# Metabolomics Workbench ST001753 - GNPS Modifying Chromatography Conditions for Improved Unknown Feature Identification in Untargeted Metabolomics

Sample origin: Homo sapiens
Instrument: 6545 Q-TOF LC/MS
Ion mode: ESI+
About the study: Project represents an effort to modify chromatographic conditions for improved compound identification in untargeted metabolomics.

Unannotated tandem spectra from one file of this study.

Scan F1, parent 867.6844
```text
352.8882 | 1
362.9251 | 3
469.3238 | 1
499.1576 | 1
595.8453 | 1
628.3349 | 2
692.7609 | 1
726.1143 | 1
731.8109 | 1
781.7532 | 1
834.0054 | 1
867.6817 | 100
```

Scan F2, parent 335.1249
```text
90.9751 | 21
91.0491 | 5
100.1108 | 24
109.1035 | 2
189.0188 | 13
221.0556 | 18
226.8888 | 24
226.9496 | 1
243.0375 | 16
247.1553 | 6
249.1847 | 11
258.9925 | 38
289.1398 | 3
303.1393 | 11
335.1247 | 100
```

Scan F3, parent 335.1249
```text
69.0337 | 10
90.9752 | 30
117.9581 | 3
119.0867 | 13
119.1197 | 1
141.9328 | 7
149.0191 | 4
190.0059 | 5
219.1702 | 17
220.9351 | 20
226.8976 | 9
243.2387 | 13
258.9879 | 16
259.0393 | 1
289.2520 | 1
304.9415 | 13
335.1223 | 100
```

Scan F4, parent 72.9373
```text
41.0399 | 9
42.9989 | 10
43.0190 | 15
43.0536 | 1
44.0498 | 100
44.0754 | 2
45.0340 | 46
46.0648 | 6
55.9344 | 92
56.0499 | 29
56.1891 | 2
57.0476 | 14
58.0644 | 13
72.9369 | 85
```

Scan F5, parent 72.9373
```text
41.0250 | 1
42.0349 | 22
42.0584 | 2
43.0181 | 12
44.0138 | 11
44.0503 | 64
44.0758 | 1
45.0343 | 19
45.0532 | 5
55.0542 | 10
55.9349 | 84
55.9627 | 1
70.0638 | 10
72.9371 | 100
```

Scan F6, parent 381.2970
```text
46.9873 | 5
64.9758 | 18
90.9765 | 15
108.9815 | 16
110.0323 | 19
176.9221 | 4
204.9597 | 11
206.9305 | 21
279.1530 | 20
281.0022 | 12
291.7780 | 13
304.2495 | 10
317.1787 | 18
333.0458 | 3
333.0732 | 1
334.4101 | 7
335.2841 | 2
339.0869 | 20
349.1820 | 13
381.2975 | 100
```

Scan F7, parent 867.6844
```text
100.0744 | 1
226.9470 | 2
362.9235 | 1
482.9149 | 1
517.8878 | 1
614.8162 | 1
618.7959 | 1
673.8334 | 1
695.8347 | 1
755.6661 | 2
864.7552 | 2
865.7972 | 1
867.6847 | 100
```

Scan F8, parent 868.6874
```text
158.9603 | 1
218.9169 | 1
226.9489 | 2
228.9496 | 1
336.9294 | 1
418.8896 | 1
423.1901 | 1
612.4484 | 1
622.8497 | 1
656.5477 | 1
744.8442 | 2
776.7407 | 1
868.6854 | 100
```

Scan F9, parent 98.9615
```text
62.9631 | 18
70.0637 | 9
70.9421 | 5
80.9734 | 100
82.0666 | 5
```

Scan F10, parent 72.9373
```text
41.0389 | 14
41.0620 | 1
43.0174 | 7
43.0539 | 5
44.0125 | 11
44.0490 | 11
45.0337 | 25
45.0528 | 12
55.9346 | 68
55.9645 | 1
56.2774 | 2
72.9374 | 100
```

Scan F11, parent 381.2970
```text
45.0336 | 17
71.0855 | 1
90.9768 | 32
91.0190 | 1
176.9172 | 7
177.1663 | 11
230.8012 | 28
244.9105 | 7
246.1013 | 19
252.9972 | 4
311.7765 | 18
311.8087 | 4
317.1779 | 26
317.2340 | 2
333.0460 | 18
333.0987 | 2
337.0916 | 13
338.1831 | 14
360.9819 | 4
381.2983 | 100
```

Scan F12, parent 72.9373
```text
41.0392 | 28
41.0686 | 1
42.0334 | 13
43.0000 | 12
43.0187 | 12
44.0126 | 2
44.0500 | 12
45.0161 | 17
45.0341 | 29
45.0615 | 1
45.1526 | 2
55.9347 | 61
55.9640 | 1
70.0629 | 9
72.9375 | 100
```

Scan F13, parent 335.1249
```text
65.0393 | 2
90.9764 | 14
110.0974 | 13
127.0354 | 6
137.8422 | 3
154.9872 | 2
163.1451 | 14
167.0063 | 2
267.0888 | 10
277.0988 | 8
303.1299 | 13
303.1908 | 2
305.0304 | 7
333.1879 | 4
335.1242 | 100
```

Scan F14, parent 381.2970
```text
90.9772 | 11
101.0595 | 24
101.0801 | 4
133.0961 | 11
135.0278 | 2
187.1489 | 5
205.0755 | 7
260.9239 | 5
290.8163 | 4
309.2505 | 7
322.1214 | 12
333.0406 | 12
349.1950 | 5
381.2945 | 100
```

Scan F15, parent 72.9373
```text
41.0387 | 14
42.6982 | 1
43.0176 | 6
44.0500 | 26
45.0331 | 11
45.0522 | 3
45.2204 | 2
55.9346 | 100
56.0486 | 4
72.9371 | 80
```

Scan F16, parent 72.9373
```text
41.0388 | 27
42.0343 | 42
42.0627 | 1
43.0176 | 13
43.0532 | 8
44.0137 | 16
44.0504 | 100
45.0150 | 4
45.0347 | 27
45.0531 | 12
45.3874 | 1
55.9347 | 57
55.9626 | 1
56.0563 | 3
72.9371 | 91
```

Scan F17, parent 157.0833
```text
52.9479 | 100
52.9746 | 2
61.0387 | 33
72.0799 | 5
92.9651 | 12
94.9414 | 16
94.9756 | 1
96.9369 | 78
110.9642 | 13
114.9733 | 6
129.0638 | 20
130.0628 | 27
130.0974 | 2
```

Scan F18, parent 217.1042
```text
51.9412 | 32
55.9338 | 35
72.9361 | 37
80.9472 | 44
80.9871 | 1
90.9756 | 38
135.0252 | 36
140.8710 | 16
154.9056 | 11
156.8653 | 65
156.8864 | 35
174.8784 | 15
175.8780 | 10
184.8588 | 19
207.8745 | 7
217.1040 | 100
```

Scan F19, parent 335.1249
```text
64.9756 | 16
91.0535 | 100
115.0738 | 38
162.9687 | 64
253.1530 | 12
279.0583 | 18
302.9138 | 30
303.2249 | 78
330.3119 | 6
333.1434 | 22
```

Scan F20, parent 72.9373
```text
41.0391 | 72
42.0327 | 4
43.0181 | 33
44.0131 | 16
44.0501 | 100
44.0794 | 2
45.0144 | 8
45.0339 | 26
55.9343 | 50
57.0557 | 4
67.8249 | 3
72.9371 | 100
```

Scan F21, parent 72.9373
```text
41.0392 | 17
42.0338 | 19
43.0180 | 6
44.0128 | 9
44.0503 | 18
45.0338 | 27
45.0464 | 10
55.9336 | 27
57.0341 | 3
58.0403 | 3
72.9374 | 100
```

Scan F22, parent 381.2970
```text
64.9770 | 14
88.9748 | 16
88.9939 | 2
90.9770 | 15
173.1319 | 12
183.0613 | 5
189.1246 | 8
189.1386 | 4
206.1280 | 7
262.0775 | 7
265.1252 | 3
291.1814 | 5
307.9931 | 2
381.2932 | 100
```

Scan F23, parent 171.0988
```text
43.0552 | 19
70.9573 | 54
92.9629 | 13
93.9715 | 15
95.9547 | 7
96.9383 | 12
97.9379 | 100
97.9820 | 2
98.9452 | 58
98.9613 | 57
127.0555 | 19
129.0709 | 80
129.1079 | 4
143.8605 | 19
```

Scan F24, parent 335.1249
```text
46.0653 | 8
64.9776 | 28
71.0466 | 4
101.1141 | 21
105.0661 | 3
149.0182 | 7
214.7795 | 3
214.9084 | 16
258.9902 | 12
279.0587 | 5
285.1891 | 4
288.3182 | 3
303.2319 | 5
335.1212 | 100
```

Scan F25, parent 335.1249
```text
97.0267 | 6
164.9284 | 6
195.1188 | 11
217.7917 | 2
291.0473 | 2
303.1494 | 7
303.2222 | 3
335.1214 | 100
```

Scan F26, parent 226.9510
```text
90.9762 | 100
91.1233 | 1
95.0816 | 2
126.0540 | 1
127.9540 | 4
137.0074 | 11
142.0607 | 3
151.9761 | 3
166.9599 | 1
167.0169 | 15
171.8538 | 5
212.0548 | 2
```

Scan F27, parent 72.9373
```text
41.0378 | 22
42.0326 | 7
43.0182 | 67
43.0442 | 2
44.0122 | 18
44.0489 | 30
45.0332 | 75
55.9340 | 61
55.9672 | 2
56.0496 | 18
56.0672 | 4
56.1809 | 1
56.9634 | 14
57.0554 | 7
70.0640 | 22
72.9360 | 100
```

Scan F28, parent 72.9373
```text
41.0400 | 21
43.0184 | 23
43.0371 | 7
44.0134 | 17
44.0499 | 23
45.0340 | 43
55.9343 | 35
58.0654 | 10
67.4855 | 3
72.9371 | 100
```

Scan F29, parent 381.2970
```text
46.0635 | 14
64.9771 | 8
69.0712 | 20
90.9761 | 29
97.0972 | 45
97.1263 | 3
186.1225 | 6
229.7898 | 6
257.1549 | 30
278.0650 | 6
290.7911 | 12
321.1495 | 11
321.1914 | 5
337.1792 | 14
381.2987 | 100
```

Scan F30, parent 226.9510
```text
55.0175 | 4
73.0399 | 2
86.0946 | 3
90.9762 | 100
112.9544 | 2
121.0659 | 8
137.0061 | 5
150.8794 | 3
166.9640 | 1
167.0205 | 18
180.9884 | 4
182.1099 | 11
184.2068 | 1
192.1397 | 3
197.0215 | 6
```

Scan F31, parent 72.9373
```text
42.1342 | 2
43.0185 | 29
43.0544 | 7
44.0121 | 8
45.0334 | 9
55.9342 | 74
56.0509 | 2
56.0925 | 1
70.0651 | 10
70.1034 | 1
72.9370 | 100
```

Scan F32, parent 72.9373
```text
41.0394 | 37
42.0343 | 91
43.0183 | 13
43.0536 | 2
44.0503 | 73
44.0819 | 2
45.0152 | 9
45.0336 | 32
55.9344 | 55
57.0556 | 7
58.0394 | 2
58.0649 | 7
70.0662 | 4
72.9371 | 100
```

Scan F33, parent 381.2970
```text
43.0536 | 24
46.0628 | 29
59.0795 | 4
64.9764 | 20
72.0772 | 6
90.9752 | 5
156.8852 | 9
178.9188 | 14
183.9984 | 5
214.8991 | 20
232.8872 | 4
240.1490 | 14
247.7971 | 8
252.0506 | 5
294.0502 | 3
305.2545 | 10
338.2398 | 9
381.2938 | 100
```

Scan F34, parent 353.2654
```text
72.0781 | 16
73.0369 | 9
73.0626 | 4
73.0840 | 18
90.9749 | 16
91.0025 | 1
109.1013 | 15
126.1367 | 19
137.0581 | 18
137.1000 | 4
179.1418 | 9
189.0139 | 9
203.1085 | 7
203.8277 | 4
210.9642 | 5
215.0706 | 9
223.0899 | 8
233.0602 | 7
241.1061 | 3
263.2091 | 2
278.7934 | 19
278.8304 | 3
278.8665 | 1
280.8813 | 11
290.2354 | 9
308.1936 | 4
310.3412 | 1
312.1757 | 5
321.1236 | 11
353.2637 | 100
```

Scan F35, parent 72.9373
```text
41.0381 | 5
43.0179 | 14
44.0501 | 6
45.0342 | 48
45.1757 | 4
55.0558 | 2
55.9347 | 20
55.9579 | 1
56.0824 | 1
57.0528 | 1
58.0653 | 6
72.9375 | 100
```

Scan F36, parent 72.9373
```text
41.0398 | 9
42.0340 | 34
43.0180 | 24
43.0443 | 2
44.0501 | 80
44.2875 | 5
45.0343 | 63
45.0610 | 3
45.3257 | 1
55.9347 | 100
55.9677 | 1
58.0419 | 10
70.0661 | 23
72.9378 | 74
```

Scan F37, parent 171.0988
```text
51.9405 | 41
52.9399 | 100
53.9495 | 39
57.0529 | 23
75.0436 | 12
78.0323 | 16
94.9617 | 16
94.9743 | 21
95.0564 | 7
95.9684 | 4
96.9371 | 62
107.0508 | 14
113.0692 | 28
139.0709 | 33
156.0930 | 15
171.0959 | 37
```

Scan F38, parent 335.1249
```text
64.9753 | 14
90.9766 | 25
91.0188 | 2
95.0864 | 15
119.0818 | 3
125.9367 | 1
198.9732 | 24
199.0737 | 14
199.1112 | 1
205.1295 | 14
212.8692 | 6
222.8552 | 6
231.8740 | 3
246.9933 | 15
258.9871 | 13
289.0163 | 2
289.1582 | 3
317.1429 | 7
335.1249 | 100
```

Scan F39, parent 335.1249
```text
99.1149 | 19
226.8867 | 14
270.8754 | 4
276.0384 | 7
305.0344 | 5
335.1245 | 100
```

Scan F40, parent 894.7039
```text
158.9628 | 1
226.9474 | 1
232.0714 | 1
243.9314 | 1
273.1599 | 1
363.9265 | 1
498.8701 | 1
575.4962 | 1
621.5333 | 1
690.8702 | 2
848.9308 | 1
891.9041 | 1
894.7025 | 100
```
